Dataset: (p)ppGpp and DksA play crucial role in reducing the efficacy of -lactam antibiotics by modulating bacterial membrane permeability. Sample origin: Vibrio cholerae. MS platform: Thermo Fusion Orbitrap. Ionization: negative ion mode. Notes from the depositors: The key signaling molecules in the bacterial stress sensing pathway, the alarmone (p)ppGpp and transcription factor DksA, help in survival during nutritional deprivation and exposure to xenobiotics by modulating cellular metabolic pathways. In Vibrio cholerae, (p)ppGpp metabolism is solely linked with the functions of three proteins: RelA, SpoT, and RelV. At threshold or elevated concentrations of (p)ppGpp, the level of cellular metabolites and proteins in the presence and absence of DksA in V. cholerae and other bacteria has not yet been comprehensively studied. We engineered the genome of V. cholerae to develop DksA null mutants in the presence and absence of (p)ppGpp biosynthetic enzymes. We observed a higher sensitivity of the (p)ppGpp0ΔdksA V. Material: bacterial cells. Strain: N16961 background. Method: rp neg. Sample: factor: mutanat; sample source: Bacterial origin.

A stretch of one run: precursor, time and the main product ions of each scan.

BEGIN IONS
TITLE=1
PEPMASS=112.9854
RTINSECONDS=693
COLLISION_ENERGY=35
68.995 100
END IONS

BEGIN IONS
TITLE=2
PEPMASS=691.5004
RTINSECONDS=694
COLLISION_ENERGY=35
254.221 100
253.217 77
255.233 61
256.237 52
691.502 46
255.222 29
257.239 22
152.996 10
78.959 10
645.450 9
140.011 8
258.242 7
227.201 6
196.037 4
339.199 4
END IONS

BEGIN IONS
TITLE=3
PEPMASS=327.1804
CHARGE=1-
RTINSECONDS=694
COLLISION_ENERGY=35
327.181 100
185.008 43
242.987 19
184.015 12
183.012 9
185.016 8
186.016 5
150.007 4
149.982 3
157.026 3
149.990 3
126.999 3
END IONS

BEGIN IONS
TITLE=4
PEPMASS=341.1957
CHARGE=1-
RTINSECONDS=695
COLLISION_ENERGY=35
341.197 100
185.008 41
184.015 13
183.012 11
185.017 7
186.016 4
216.989 2
END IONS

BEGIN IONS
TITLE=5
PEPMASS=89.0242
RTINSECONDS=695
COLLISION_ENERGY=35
89.024 100
80.192 17
50.258 15
65.437 14
59.439 14
52.763 14
68.572 14
END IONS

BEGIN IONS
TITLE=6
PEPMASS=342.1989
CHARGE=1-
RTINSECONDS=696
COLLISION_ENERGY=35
342.198 100
185.008 30
186.010 14
185.016 5
184.014 4
183.011 2
187.018 2
298.049 2
336.018 2
119.878 1
END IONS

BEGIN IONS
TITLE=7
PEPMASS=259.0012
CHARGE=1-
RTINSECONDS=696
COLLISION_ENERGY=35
154.992 100
174.998 74
102.948 14
150.001 12
123.868 12
149.977 11
230.103 11
59.918 11
END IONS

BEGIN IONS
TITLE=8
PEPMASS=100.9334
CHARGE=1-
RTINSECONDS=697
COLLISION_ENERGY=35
56.627 100
87.395 97
78.667 94
END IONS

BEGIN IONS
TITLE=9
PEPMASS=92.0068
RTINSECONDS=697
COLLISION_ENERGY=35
52.724 100
55.192 96
65.800 88
51.952 85
END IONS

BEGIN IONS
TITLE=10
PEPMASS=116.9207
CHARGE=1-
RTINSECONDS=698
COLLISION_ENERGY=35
99.925 100
100.925 7
END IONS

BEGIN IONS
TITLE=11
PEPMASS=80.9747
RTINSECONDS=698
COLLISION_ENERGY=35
54.823 100
58.441 97
54.816 96
52.447 93
54.174 85
END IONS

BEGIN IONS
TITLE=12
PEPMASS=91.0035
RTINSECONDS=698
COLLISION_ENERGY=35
55.968 100
58.794 100
END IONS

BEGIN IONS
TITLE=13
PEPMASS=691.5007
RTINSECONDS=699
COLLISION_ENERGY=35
254.221 100
253.217 84
255.233 52
691.503 50
256.238 41
255.222 32
257.240 21
645.449 13
152.995 10
78.959 9
227.201 7
258.242 7
140.011 5
196.038 4
454.286 4
END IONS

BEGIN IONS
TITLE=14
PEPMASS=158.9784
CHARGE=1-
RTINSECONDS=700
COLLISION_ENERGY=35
102.988 100
130.983 62
68.995 14
86.993 8
112.985 4
END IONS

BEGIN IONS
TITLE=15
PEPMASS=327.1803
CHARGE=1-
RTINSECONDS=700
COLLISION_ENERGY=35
327.181 100
185.008 49
242.986 29
183.012 13
184.015 12
186.016 8
185.016 7
149.996 5
149.981 5
61.988 4
150.019 4
150.012 4
65.948 4
50.049 4
199.023 4
123.837 3
END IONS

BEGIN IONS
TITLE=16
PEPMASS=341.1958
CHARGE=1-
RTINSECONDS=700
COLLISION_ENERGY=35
341.197 100
185.008 31
186.016 13
183.012 10
184.015 9
185.016 4
216.989 3
186.025 2
236.995 2
199.023 1
END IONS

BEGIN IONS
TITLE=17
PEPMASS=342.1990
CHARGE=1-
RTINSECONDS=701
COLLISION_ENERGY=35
342.198 100
185.008 24
186.009 7
187.018 4
185.016 4
183.012 2
306.801 2
127.100 2
184.014 1
94.079 1
END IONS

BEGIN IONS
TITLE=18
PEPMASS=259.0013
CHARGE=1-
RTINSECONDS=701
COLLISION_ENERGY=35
154.992 100
174.999 71
173.543 21
89.143 13
252.049 12
103.466 11
68.557 11
136.283 11
119.253 11
136.560 10
END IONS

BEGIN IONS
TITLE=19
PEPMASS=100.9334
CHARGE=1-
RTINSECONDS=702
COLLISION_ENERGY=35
53.955 100
79.469 97
74.246 93
63.367 91
50.437 90
62.739 86
76.440 85
65.146 83
74.140 79
END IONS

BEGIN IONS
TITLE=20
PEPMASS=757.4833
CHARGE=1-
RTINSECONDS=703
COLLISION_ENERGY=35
253.217 100
254.220 58
689.495 51
255.233 32
256.236 21
688.494 5
END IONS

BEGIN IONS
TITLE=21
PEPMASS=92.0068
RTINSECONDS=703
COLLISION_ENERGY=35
65.018 100
83.054 94
59.104 83
END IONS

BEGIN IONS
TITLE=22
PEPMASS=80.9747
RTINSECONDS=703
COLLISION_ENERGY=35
78.069 100
59.260 82
78.089 81
END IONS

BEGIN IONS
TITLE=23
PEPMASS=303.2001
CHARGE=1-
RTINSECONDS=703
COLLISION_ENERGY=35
79.957 100
303.199 71
80.965 13
178.993 8
101.866 6
END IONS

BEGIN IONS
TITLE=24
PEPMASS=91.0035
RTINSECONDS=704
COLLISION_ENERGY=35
53.843 100
77.695 87
62.786 83
78.653 83
END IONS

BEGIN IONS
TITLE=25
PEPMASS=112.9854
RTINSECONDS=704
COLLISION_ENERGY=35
68.995 100
END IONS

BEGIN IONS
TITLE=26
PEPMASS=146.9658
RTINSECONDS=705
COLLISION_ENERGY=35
61.988 100
END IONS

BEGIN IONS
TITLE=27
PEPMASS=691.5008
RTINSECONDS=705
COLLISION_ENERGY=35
254.220 100
253.217 80
255.233 57
691.503 49
256.238 42
255.222 32
257.239 19
645.450 18
152.996 17
78.959 12
227.201 9
391.226 9
228.205 5
454.285 5
409.236 4
258.241 4
284.268 4
END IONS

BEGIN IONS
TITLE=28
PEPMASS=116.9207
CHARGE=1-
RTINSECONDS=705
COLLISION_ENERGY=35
99.925 100
100.926 8
73.029 4
END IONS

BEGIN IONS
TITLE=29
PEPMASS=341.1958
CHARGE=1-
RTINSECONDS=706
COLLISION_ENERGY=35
341.197 100
185.008 31
216.989 12
186.016 12
183.012 10
184.015 9
236.995 8
185.016 4
186.024 3
199.022 2
123.005 2
320.939 2
74.914 1
162.840 1
END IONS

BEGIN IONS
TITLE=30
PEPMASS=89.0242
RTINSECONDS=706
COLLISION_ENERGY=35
89.024 100
61.028 17
END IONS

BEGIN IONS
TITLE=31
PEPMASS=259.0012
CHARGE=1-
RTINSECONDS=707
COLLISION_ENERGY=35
154.992 100
174.999 52
61.988 41
146.961 25
102.948 21
146.938 18
174.956 16
81.081 10
END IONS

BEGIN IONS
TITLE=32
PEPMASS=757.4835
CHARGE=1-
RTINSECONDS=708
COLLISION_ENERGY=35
253.217 100
254.221 56
689.496 50
255.233 29
256.236 18
688.491 6
78.959 4
END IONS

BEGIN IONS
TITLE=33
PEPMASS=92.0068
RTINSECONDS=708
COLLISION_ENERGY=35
74.795 100
75.332 96
58.550 91
59.004 90
52.623 88
52.569 86
57.605 78
END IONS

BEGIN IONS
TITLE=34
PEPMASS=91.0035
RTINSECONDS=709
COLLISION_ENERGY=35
51.693 100
76.150 96
51.632 96
68.411 93
56.167 92
59.332 91
66.001 87
50.212 86
54.509 83
54.725 82
52.368 78
END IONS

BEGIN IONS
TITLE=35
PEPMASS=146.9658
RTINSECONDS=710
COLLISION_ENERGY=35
61.988 100
END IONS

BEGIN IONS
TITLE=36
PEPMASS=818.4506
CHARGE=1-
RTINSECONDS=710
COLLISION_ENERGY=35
818.450 100
253.217 83
536.230 33
255.233 32
196.038 31
383.175 27
164.927 22
534.216 18
375.161 18
298.000 17
78.959 16
373.146 8
279.991 8
385.191 6
223.964 6
490.225 5
140.011 5
659.324 4
355.181 4
254.220 4
618.503 4
488.210 4
233.116 4
174.991 4
82.095 3
END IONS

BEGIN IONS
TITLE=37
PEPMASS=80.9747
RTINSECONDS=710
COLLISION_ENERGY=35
73.193 100
52.998 95
68.934 93
60.394 93
78.799 88
END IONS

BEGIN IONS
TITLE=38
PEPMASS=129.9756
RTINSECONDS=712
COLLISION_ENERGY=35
61.988 100
END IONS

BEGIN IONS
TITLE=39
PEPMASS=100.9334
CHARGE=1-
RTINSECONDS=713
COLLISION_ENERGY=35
70.390 100
55.725 100
75.087 95
52.516 86
52.539 81
END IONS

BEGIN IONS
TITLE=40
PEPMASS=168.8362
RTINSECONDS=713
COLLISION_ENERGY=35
168.836 100
59.138 10
139.291 10
117.256 9
60.466 9
92.664 9
83.920 8
158.767 8
78.622 8
END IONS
